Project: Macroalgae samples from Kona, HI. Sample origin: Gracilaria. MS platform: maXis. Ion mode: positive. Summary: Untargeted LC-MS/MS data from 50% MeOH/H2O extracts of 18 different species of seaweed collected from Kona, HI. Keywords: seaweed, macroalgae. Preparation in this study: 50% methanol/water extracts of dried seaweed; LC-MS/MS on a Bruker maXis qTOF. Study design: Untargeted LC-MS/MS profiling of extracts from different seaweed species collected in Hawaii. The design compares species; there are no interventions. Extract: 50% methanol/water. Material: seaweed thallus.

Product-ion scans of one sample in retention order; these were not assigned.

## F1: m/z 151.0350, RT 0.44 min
82.015 26; 83.015 5; 86.993 100; 87.994 11; 88.991 6; 96.989 16; 100.025 23; 101.025 5; 105.003 76; 106.005 11; 110.009 50; 111.010 7; 118.035 13; 123.014 24; 128.019 72; 129.020 9; 130.018 5; 146.030 23

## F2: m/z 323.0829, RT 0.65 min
115.024 13; 129.004 15; 133.035 39; 147.014 14; 151.045 14; 155.019 33; 157.034 10; 161.029 100; 162.031 14; 163.028 13; 173.029 28; 175.045 39; 179.040 10; 187.045 48; 188.047 8; 199.046 8; 217.056 13; 231.035 23

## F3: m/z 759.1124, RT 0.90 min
121.065 34; 122.068 3; 138.091 13; 622.029 100; 623.032 14

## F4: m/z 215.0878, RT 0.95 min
98.046 26; 99.047 5; 114.040 62; 115.041 7; 116.038 8; 129.027 5; 129.994 5; 132.050 100; 133.052 15; 134.049 10; 142.035 20; 147.037 7; 150.061 63; 151.063 6; 152.060 9; 160.046 44; 165.048 8; 178.056 11

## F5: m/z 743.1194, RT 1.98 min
105.070 15; 122.096 14; 622.030 100; 623.032 15

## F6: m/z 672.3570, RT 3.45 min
116.071 34; 185.165 61; 187.109 26; 213.160 29; 217.082 24; 230.113 36; 256.094 37; 274.103 45; 328.185 27; 345.141 100; 373.172 19; 444.211 72; 445.207 19; 458.225 36; 539.289 20; 557.293 97; 558.292 23; 672.358 27

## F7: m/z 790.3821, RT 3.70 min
86.096 13; 215.139 32; 229.120 25; 243.134 100; 245.078 28; 316.114 38; 340.150 18; 356.218 16; 358.161 37; 429.199 26; 471.246 35; 487.200 24; 530.248 14; 558.238 28; 600.286 29; 671.326 29; 772.369 14; 790.381 42

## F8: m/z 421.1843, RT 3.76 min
86.095 5; 117.067 6; 120.080 14; 121.082 6; 124.077 14; 132.102 7; 136.072 18; 137.079 6; 152.055 6; 166.088 6; 175.082 6; 184.073 8; 272.170 6; 277.105 13; 337.123 6; 405.194 8; 419.165 12; 421.182 100

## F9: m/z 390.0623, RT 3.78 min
86.097 17; 112.076 30; 122.000 93; 123.997 24; 134.000 12; 149.995 42; 151.992 12; 154.086 7; 168.006 78; 170.003 19; 180.006 14; 190.063 100; 191.067 7; 192.061 24; 218.057 6; 236.069 94; 237.072 8; 238.067 22

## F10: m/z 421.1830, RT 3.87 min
86.096 7; 105.072 6; 115.052 6; 120.080 28; 147.084 5; 167.077 5; 175.117 5; 184.075 9; 185.093 5; 239.082 5; 263.091 6; 277.106 7; 290.117 6; 291.122 5; 403.177 7; 405.188 10; 419.168 34; 421.184 100

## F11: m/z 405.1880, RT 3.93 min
120.082 9; 129.101 7; 136.067 7; 137.068 5; 151.076 6; 169.130 5; 183.119 4; 209.075 4; 213.085 4; 301.090 5; 387.182 5; 403.175 26; 405.189 100

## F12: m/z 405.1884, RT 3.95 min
86.097 5; 109.064 5; 120.081 6; 136.063 13; 387.179 7; 389.188 5; 403.171 18; 405.188 100

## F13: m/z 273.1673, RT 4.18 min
136.062 5; 271.152 25; 273.167 100

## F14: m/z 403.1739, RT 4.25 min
79.056 7; 91.055 11; 95.050 8; 109.064 13; 131.084 11; 136.062 28; 151.073 10; 203.106 10; 223.092 11; 233.115 9; 243.094 7; 277.105 8; 309.087 13; 317.135 9; 327.101 8; 387.177 28; 401.157 21; 403.171 100

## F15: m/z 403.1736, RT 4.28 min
83.050 12; 107.050 19; 117.070 18; 121.065 22; 133.064 13; 135.082 14; 136.061 30; 137.060 19; 145.105 12; 147.079 11; 165.090 12; 205.082 11; 261.109 19; 337.126 13; 385.158 14; 387.180 30; 401.155 18; 403.173 100

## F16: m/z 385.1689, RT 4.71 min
93.071 80; 105.069 100; 107.050 94; 109.066 90; 119.086 89; 121.064 98; 129.068 82; 133.065 71; 135.079 70; 137.059 99; 145.102 61; 147.080 93; 149.060 96; 149.097 61; 157.100 61; 169.099 92; 173.097 98; 183.115 73

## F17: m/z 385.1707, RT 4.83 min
81.070 45; 95.085 48; 105.071 99; 107.049 62; 111.043 45; 117.070 75; 119.087 58; 121.065 55; 129.069 66; 131.085 100; 133.065 84; 135.080 51; 137.060 50; 143.085 59; 147.080 50; 155.085 48; 161.096 54; 185.094 45

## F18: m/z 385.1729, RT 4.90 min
91.055 51; 93.070 59; 95.049 59; 105.071 100; 107.049 90; 109.065 51; 119.085 64; 121.065 88; 131.085 79; 133.064 54; 143.085 66; 145.101 68; 147.080 64; 151.112 44; 161.098 64; 167.070 60; 169.101 48; 193.122 43

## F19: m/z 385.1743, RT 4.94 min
91.055 73; 93.070 48; 105.071 78; 107.050 63; 109.065 42; 111.044 51; 117.070 60; 119.086 50; 121.065 100; 131.085 46; 133.064 64; 137.059 82; 137.097 43; 143.085 43; 145.101 49; 149.095 55; 185.097 45; 205.085 43

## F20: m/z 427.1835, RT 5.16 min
195.060 3; 209.080 5; 263.087 7; 264.087 2; 371.181 4; 372.186 2; 373.196 6; 387.175 4; 389.193 31; 390.198 7; 391.209 100; 392.215 27; 393.224 10; 424.242 2; 425.169 12; 425.248 3; 427.183 10

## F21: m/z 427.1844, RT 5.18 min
136.061 2; 195.063 2; 209.079 5; 263.087 3; 277.102 2; 371.181 6; 373.198 6; 387.173 2; 389.193 29; 390.197 6; 391.209 100; 392.213 21; 393.222 13; 424.243 5; 425.168 13; 425.246 5; 427.184 14

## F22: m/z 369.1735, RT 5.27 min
79.055 60; 81.070 64; 91.055 100; 93.070 62; 105.071 77; 107.085 66; 109.065 60; 117.069 82; 119.086 80; 121.066 81; 129.068 62; 131.085 65; 133.065 57; 133.100 60; 143.084 59; 145.065 59; 147.081 82; 149.060 64

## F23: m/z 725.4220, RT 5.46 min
355.186 4; 357.202 4; 371.182 26; 372.186 10; 373.199 100; 374.202 27; 375.214 80; 376.217 17; 377.229 15; 378.231 3

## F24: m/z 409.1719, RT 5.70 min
105.069 10; 107.049 8; 107.086 7; 121.066 9; 149.057 8; 245.115 21; 353.175 16; 355.186 14; 357.204 11; 371.183 66; 372.186 15; 373.198 100; 374.204 17; 375.213 45; 407.160 36; 407.205 17; 407.240 80; 409.167 18

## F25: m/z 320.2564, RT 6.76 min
79.054 8; 81.071 10; 85.066 6; 91.056 10; 93.071 8; 95.087 6; 105.069 11; 109.064 7; 129.069 9; 131.087 12; 133.101 6; 137.059 7; 143.087 6; 145.101 8; 157.101 7; 171.118 6; 301.216 8; 320.256 100

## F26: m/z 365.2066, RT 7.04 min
91.054 7; 116.994 6; 152.080 6; 165.091 9; 171.038 6; 194.130 8; 212.078 5; 213.088 8; 347.194 22; 347.257 44; 365.205 100

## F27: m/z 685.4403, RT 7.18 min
343.222 5; 347.200 3; 363.191 42; 364.195 10; 365.133 9; 365.207 100; 366.136 3; 366.210 23; 367.221 15; 368.224 2

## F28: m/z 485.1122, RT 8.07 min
291.193 4; 485.112 100

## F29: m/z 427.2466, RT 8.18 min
167.103 22; 171.008 5; 184.887 7; 189.019 11; 301.140 16; 315.121 31; 316.123 9; 427.247 100

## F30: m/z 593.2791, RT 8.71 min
533.254 16; 534.261 7; 593.276 100
